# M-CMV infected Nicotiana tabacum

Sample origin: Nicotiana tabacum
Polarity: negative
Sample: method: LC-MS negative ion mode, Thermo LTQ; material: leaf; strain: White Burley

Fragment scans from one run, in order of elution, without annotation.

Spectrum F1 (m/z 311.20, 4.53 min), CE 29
267.09 80
268.14 12
293.20 100
294.30 13

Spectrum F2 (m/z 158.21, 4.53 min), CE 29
112.99 1
114.91 1
138.96 1
140.97 1
158.06 100

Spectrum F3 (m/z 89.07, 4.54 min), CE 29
74.90 1
88.73 100

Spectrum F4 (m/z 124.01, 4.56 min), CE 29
61.67 100
79.67 74
80.89 3
90.77 6
91.67 6
96.84 4
103.85 12
104.66 22
123.78 85

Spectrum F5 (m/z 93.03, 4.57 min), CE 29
61.97 1
92.84 100

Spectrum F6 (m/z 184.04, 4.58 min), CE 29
88.81 78
123.88 20
139.13 33
140.03 22
141.09 23
146.98 25
154.97 21
163.84 22
165.01 81
165.99 100

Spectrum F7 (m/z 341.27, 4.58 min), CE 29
170.94 18
193.03 17
211.11 31
225.08 67
243.14 100
244.14 10
253.17 13
291.13 38
309.00 10
323.19 12

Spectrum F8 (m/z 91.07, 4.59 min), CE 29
71.96 1
88.82 1
90.80 100

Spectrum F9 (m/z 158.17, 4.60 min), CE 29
112.92 1
114.91 1
128.96 1
139.02 1
158.06 100

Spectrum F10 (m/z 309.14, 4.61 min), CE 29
171.08 9
291.21 100

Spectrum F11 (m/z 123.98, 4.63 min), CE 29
59.62 4
61.59 100
79.59 74
90.80 9
91.84 8
92.65 3
96.88 3
104.48 24
105.59 5
123.74 76

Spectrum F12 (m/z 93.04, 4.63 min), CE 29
61.94 1
89.93 1
92.76 100

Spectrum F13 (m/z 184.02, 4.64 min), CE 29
88.83 74
90.81 21
120.91 22
138.84 50
140.93 34
146.04 34
146.99 34
154.91 30
164.93 100
165.92 73

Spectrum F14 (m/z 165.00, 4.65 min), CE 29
73.90 23
92.67 29
100.88 20
120.82 28
132.99 34
135.95 20
136.78 74
146.87 100
148.87 62
165.05 43

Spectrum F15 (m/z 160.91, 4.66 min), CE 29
72.74 40
88.82 29
96.89 31
100.84 35
112.89 32
116.75 100
130.89 72
132.18 24
132.89 63
160.96 32

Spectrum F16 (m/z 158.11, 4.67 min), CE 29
112.95 1
114.86 1
128.89 1
138.99 1
158.07 100

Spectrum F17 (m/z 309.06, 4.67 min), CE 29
211.03 13
291.21 100

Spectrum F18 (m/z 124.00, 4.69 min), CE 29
59.68 4
61.70 100
78.52 5
79.65 73
90.73 11
91.79 14
103.96 9
104.85 22
105.78 7
123.74 93

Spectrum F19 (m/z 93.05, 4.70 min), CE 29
60.06 1
60.91 1
65.04 1
92.82 100

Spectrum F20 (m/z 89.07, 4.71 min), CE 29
74.90 1
88.68 100

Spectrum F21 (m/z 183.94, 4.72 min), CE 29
88.74 100
120.80 38
123.88 34
138.94 22
139.95 35
145.88 34
146.94 44
154.97 29
164.87 90
165.96 100

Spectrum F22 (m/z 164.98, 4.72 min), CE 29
74.79 18
92.85 29
100.82 20
120.81 37
132.91 46
136.02 32
136.97 84
146.95 100
148.94 74
164.93 38

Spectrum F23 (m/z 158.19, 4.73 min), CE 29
112.88 1
114.86 2
128.93 1
138.97 1
158.04 100

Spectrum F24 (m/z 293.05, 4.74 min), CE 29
221.17 35
236.06 100

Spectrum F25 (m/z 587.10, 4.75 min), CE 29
221.09 21
236.11 36
293.00 100

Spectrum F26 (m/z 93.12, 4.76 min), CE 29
89.97 1
92.75 100

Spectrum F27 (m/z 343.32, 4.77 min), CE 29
171.00 16
193.03 23
211.16 41
225.06 80
243.12 100
244.25 13
293.22 66
294.31 13
311.20 72
325.14 24

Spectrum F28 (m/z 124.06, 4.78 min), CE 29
59.83 5
61.73 97
76.94 3
79.62 100
90.76 15
91.93 8
92.92 6
103.89 9
104.98 31
123.82 77

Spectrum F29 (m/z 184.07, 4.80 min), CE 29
88.92 93
91.82 31
120.88 23
138.93 41
140.98 29
146.03 42
146.85 30
164.15 22
165.03 100
166.04 96

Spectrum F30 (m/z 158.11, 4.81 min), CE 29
86.93 1
112.83 2
114.98 1
138.91 1
158.08 100

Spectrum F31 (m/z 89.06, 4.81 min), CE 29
70.88 1
88.78 100

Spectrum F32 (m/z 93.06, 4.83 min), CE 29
65.01 1
73.91 1
74.88 1
92.72 100

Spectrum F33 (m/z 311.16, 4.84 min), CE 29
170.92 8
293.14 100

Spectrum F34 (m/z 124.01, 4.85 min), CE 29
59.74 4
61.77 94
79.11 25
79.86 55
90.80 16
91.81 6
96.89 5
103.88 9
104.81 31
123.85 100

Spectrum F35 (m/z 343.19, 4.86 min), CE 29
170.98 100
172.02 7
225.12 5
293.26 94
294.21 15
311.28 23
312.25 5
313.34 5
324.39 6
325.24 9

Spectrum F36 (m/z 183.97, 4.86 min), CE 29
88.21 22
88.86 58
138.98 35
139.88 28
140.96 17
145.21 23
147.01 18
155.02 28
164.93 85
165.87 100

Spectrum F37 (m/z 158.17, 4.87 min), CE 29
111.89 1
112.92 1
114.80 3
139.03 1
158.05 100

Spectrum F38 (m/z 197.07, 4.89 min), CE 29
152.92 43
178.94 100
179.99 4
180.92 6

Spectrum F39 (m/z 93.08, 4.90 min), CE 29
59.92 1
60.90 1
92.77 100

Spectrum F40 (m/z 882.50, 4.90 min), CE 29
705.61 47
791.10 35
820.09 100
837.45 48
849.56 63
857.68 47
859.44 33
862.62 42
864.90 59
867.66 34

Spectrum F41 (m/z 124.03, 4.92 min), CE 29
61.78 73
76.88 4
79.61 67
90.67 13
92.02 5
95.01 2
104.00 10
104.84 27
108.87 3
123.76 100

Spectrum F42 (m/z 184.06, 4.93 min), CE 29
68.72 21
88.86 100
123.60 42
138.94 52
139.86 33
140.84 40
145.98 30
147.05 37
165.03 94
165.96 99

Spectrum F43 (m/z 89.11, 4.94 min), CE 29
58.89 1
60.92 1
73.91 1
88.73 100

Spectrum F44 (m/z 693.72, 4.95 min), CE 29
394.48 35
397.11 46
596.27 36
630.40 63
631.53 72
648.80 100
650.72 51
670.38 70
673.80 50
675.23 45

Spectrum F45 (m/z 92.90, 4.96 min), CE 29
62.06 1
73.92 1
92.83 100

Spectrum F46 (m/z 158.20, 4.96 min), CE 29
111.87 1
112.89 2
113.87 1
114.78 6
128.87 1
139.00 1
139.96 1
158.05 100

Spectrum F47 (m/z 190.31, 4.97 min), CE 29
189.30 7
190.23 100

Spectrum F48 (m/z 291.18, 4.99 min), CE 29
164.89 34
165.99 3
247.23 30
248.19 7
273.23 100
274.26 17

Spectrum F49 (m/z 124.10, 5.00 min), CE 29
59.81 4
61.78 91
79.49 85
80.72 3
90.75 18
91.73 5
96.82 7
104.01 5
104.89 11
123.84 100

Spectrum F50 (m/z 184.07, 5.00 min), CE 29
88.81 56
120.83 19
123.98 19
132.90 24
138.91 20
140.02 17
140.95 22
145.90 20
164.91 61
165.97 100

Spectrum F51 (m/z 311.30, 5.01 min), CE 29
170.91 100
172.03 10
183.03 7
184.93 11
201.02 59
275.14 48
276.09 8
292.19 37
293.19 89
294.32 18

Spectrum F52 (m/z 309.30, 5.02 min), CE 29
114.91 3
136.96 4
154.97 15
170.99 13
193.04 10
209.10 2
263.19 3
265.18 4
291.26 100
292.21 12

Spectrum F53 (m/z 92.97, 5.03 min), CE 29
61.90 1
72.90 1
89.90 1
92.77 100

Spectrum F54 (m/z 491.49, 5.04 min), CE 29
233.14 18
235.13 13
251.13 100
252.13 14
277.12 99
278.18 15
447.26 12
455.40 16
473.32 73
474.32 18

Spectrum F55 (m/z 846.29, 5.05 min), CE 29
698.68 9
699.66 39
725.51 98
726.52 22
769.48 15
770.52 2
784.55 100

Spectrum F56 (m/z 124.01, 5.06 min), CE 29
61.74 77
79.10 15
79.79 57
90.74 13
91.73 5
92.81 4
96.84 5
104.86 16
123.91 100

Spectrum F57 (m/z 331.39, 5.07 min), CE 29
313.18 100
314.27 25
331.18 30

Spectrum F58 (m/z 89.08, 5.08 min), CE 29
60.90 1
88.75 100

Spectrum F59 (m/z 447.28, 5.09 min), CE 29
148.87 9
158.77 3
178.91 3
241.04 2
267.03 2
347.11 10
417.21 23
418.30 4
432.30 5
447.23 100

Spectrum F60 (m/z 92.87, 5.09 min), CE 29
61.92 1
72.05 1
72.89 1
92.74 100

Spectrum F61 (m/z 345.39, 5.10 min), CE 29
309.24 4
313.30 100
314.18 19
327.23 4
331.21 31
332.28 8

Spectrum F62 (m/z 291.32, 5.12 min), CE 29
124.96 7
171.09 12
185.07 100
186.11 8
196.94 14
209.14 7
247.18 19
273.21 52
274.21 9
289.24 6

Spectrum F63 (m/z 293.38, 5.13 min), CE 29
171.04 25
185.00 6
197.12 2
275.20 100
276.30 7

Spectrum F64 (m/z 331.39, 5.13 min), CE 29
313.27 100
314.22 24
331.20 30

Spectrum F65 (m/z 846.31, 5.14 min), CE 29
698.92 12
699.67 34
725.65 100
726.64 20
769.66 15
784.58 93

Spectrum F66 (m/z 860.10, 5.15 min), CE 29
283.37 7
581.36 7
698.58 20
699.57 26
725.48 100
726.53 12
769.57 8
784.61 94
796.68 7
798.59 8

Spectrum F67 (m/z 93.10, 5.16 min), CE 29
72.88 1
76.91 1
92.75 100

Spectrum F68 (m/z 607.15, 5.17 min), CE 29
463.22 4
477.18 5
505.06 4
518.66 6
519.26 9
523.08 100
536.55 6
537.17 63
547.11 16
565.15 27

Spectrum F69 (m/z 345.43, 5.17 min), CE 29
313.28 100
314.26 22
327.26 3
331.28 34
332.44 9

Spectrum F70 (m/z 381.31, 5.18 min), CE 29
181.05 12
199.09 6
295.16 100
296.16 11
363.32 34
364.40 3

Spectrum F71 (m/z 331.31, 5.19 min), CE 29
313.28 100
314.25 23
331.30 28

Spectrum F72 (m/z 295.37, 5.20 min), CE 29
171.02 71
172.08 4
178.98 5
185.07 3
186.04 5
195.05 7
251.20 4
277.18 100
278.19 14

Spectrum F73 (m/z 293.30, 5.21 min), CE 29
124.92 8
148.97 8
185.05 100
186.08 10
196.96 35
209.09 8
221.09 6
236.08 14
249.15 13
275.13 24

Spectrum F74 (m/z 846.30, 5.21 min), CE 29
698.69 5
699.53 40
724.98 8
725.60 84
726.50 21
769.60 12
770.74 2
784.58 100

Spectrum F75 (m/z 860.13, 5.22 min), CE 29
419.28 5
581.29 5
698.82 27
699.57 24
712.70 4
725.57 81
726.54 10
769.64 8
784.71 100
798.60 8

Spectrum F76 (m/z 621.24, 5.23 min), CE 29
477.04 4
519.18 5
533.17 4
537.01 100
551.06 17
561.07 9
579.20 18

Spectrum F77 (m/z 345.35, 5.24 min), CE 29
313.36 100
314.36 21
327.26 3
331.33 32
332.21 8

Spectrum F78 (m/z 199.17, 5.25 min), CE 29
181.04 4
183.04 1
199.06 100

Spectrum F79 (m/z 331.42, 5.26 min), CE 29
313.19 100
314.33 23
331.30 28

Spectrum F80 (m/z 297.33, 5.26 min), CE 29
156.95 13
170.91 44
182.93 47
183.84 10
196.89 21
197.94 9
253.22 12
279.22 69
280.18 11
297.14 100

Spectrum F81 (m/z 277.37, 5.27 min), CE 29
191.07 2
192.07 2
233.11 100
234.15 17

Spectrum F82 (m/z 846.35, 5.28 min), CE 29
563.50 3
698.76 7
699.60 39
725.48 97
726.48 21
769.44 14
770.55 3
784.52 100

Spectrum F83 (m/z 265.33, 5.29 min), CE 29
96.67 100
265.16 4

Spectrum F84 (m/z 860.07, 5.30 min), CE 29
283.41 7
581.33 10
698.60 30
699.71 44
712.93 9
725.55 78
726.50 12
769.53 7
784.57 100
798.63 7

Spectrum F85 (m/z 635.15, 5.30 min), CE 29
467.27 3
491.18 3
533.02 4
551.00 100
575.07 4
593.16 7

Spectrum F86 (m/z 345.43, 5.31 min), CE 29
313.30 100
314.27 22
327.30 2
331.25 31
332.25 9

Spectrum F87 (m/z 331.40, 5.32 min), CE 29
313.22 100
314.28 24
331.33 29

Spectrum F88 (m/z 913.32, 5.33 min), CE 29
277.29 26
287.09 6
379.14 100
397.23 58
634.69 10
635.40 83
652.81 6
653.45 27
657.23 98
675.22 34

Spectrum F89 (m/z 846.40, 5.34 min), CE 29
699.04 17
699.77 33
725.48 100
726.50 21
769.44 11
784.51 94

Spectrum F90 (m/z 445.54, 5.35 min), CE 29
191.12 14
295.38 6
313.24 100
314.25 20
331.19 18
332.32 5
415.37 39
416.44 15
427.39 15
428.57 5

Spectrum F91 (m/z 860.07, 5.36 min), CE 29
283.31 10
581.31 10
698.63 85
699.68 33
724.85 16
725.57 79
726.47 11
769.50 10
784.46 100
824.22 8

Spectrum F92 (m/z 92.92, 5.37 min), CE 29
60.91 1
73.88 1
92.83 100

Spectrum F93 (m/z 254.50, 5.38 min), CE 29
233.32 4
234.33 20
235.35 3
254.39 100

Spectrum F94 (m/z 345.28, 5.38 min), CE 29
313.32 100
314.28 23
331.21 34
332.29 10

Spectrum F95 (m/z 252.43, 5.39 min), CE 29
161.10 5
213.49 6
219.00 5
232.14 19
233.26 100
234.31 14
252.30 59

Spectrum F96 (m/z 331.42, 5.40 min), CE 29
313.32 100
314.27 24
331.27 29

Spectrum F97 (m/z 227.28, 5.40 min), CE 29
208.07 1
209.02 3
210.24 1
227.13 100

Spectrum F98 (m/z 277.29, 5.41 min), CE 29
179.08 5
205.19 2
233.19 100
234.23 18
257.27 4
259.17 34
260.16 5
275.19 26

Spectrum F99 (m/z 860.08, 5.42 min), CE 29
698.61 100
699.60 24
725.01 15
725.69 55
726.76 11
727.84 11
769.69 10
784.11 15
784.76 73
798.73 8

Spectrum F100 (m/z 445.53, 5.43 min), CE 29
191.05 14
295.30 5
313.29 100
314.32 20
331.30 22
332.23 5
415.38 40
416.39 14
427.42 15
428.45 5

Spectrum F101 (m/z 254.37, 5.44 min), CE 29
178.85 5
209.07 6
210.16 9
221.05 6
233.23 4
234.36 19
235.19 45
236.09 10
237.16 23
254.49 100

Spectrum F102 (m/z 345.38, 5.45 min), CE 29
313.29 100
314.32 23
331.35 33
332.36 8

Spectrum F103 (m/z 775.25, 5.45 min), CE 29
277.10 91
279.07 100
513.10 9
515.32 8
641.71 31
642.70 13
643.72 6
759.64 2

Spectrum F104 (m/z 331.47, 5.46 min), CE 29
313.28 100
314.28 22
331.30 28

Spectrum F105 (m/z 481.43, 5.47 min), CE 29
245.03 4
409.37 100
410.38 12
425.32 3

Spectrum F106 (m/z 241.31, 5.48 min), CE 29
180.94 61
196.97 2
222.96 7
224.22 13
225.11 100
241.10 69

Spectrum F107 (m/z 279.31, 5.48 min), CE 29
259.18 5
261.22 100
262.26 17
276.29 3

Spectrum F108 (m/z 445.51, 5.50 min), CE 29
190.89 12
295.22 5
313.28 100
314.28 21
331.34 20
332.37 5
415.40 41
416.32 13
427.35 15
428.43 5

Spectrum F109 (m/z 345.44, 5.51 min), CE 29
313.33 100
314.30 23
331.30 32
332.31 9

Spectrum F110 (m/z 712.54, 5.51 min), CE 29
271.20 9
532.47 100
533.58 19
550.42 56
551.58 11

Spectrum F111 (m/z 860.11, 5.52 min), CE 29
698.53 100
699.58 13
724.83 9
725.55 24
726.53 4
727.92 12
769.82 10
770.79 9
784.57 46
843.66 4

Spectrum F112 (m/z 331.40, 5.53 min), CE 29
313.27 100
314.30 23
331.29 28

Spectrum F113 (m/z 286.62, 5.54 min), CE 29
149.02 60
216.93 22
239.20 99
243.23 21
245.15 22
265.32 24
266.42 100
267.37 43
269.23 50
286.55 99

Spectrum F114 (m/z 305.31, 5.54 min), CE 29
287.20 100

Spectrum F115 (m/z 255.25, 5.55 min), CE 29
237.09 7
238.12 2
255.09 100

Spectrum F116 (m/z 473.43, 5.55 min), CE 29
205.10 17
206.20 3
267.16 5
268.05 1
443.37 3
444.49 2
457.43 16
458.38 17
459.38 4
473.37 100

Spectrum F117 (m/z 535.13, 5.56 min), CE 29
255.38 11
256.38 6
279.07 4
297.37 5
403.51 11
473.49 100
504.58 8
505.63 4
516.43 5
517.56 8

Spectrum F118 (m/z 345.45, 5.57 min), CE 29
313.34 100
314.33 22
331.30 32
332.31 9
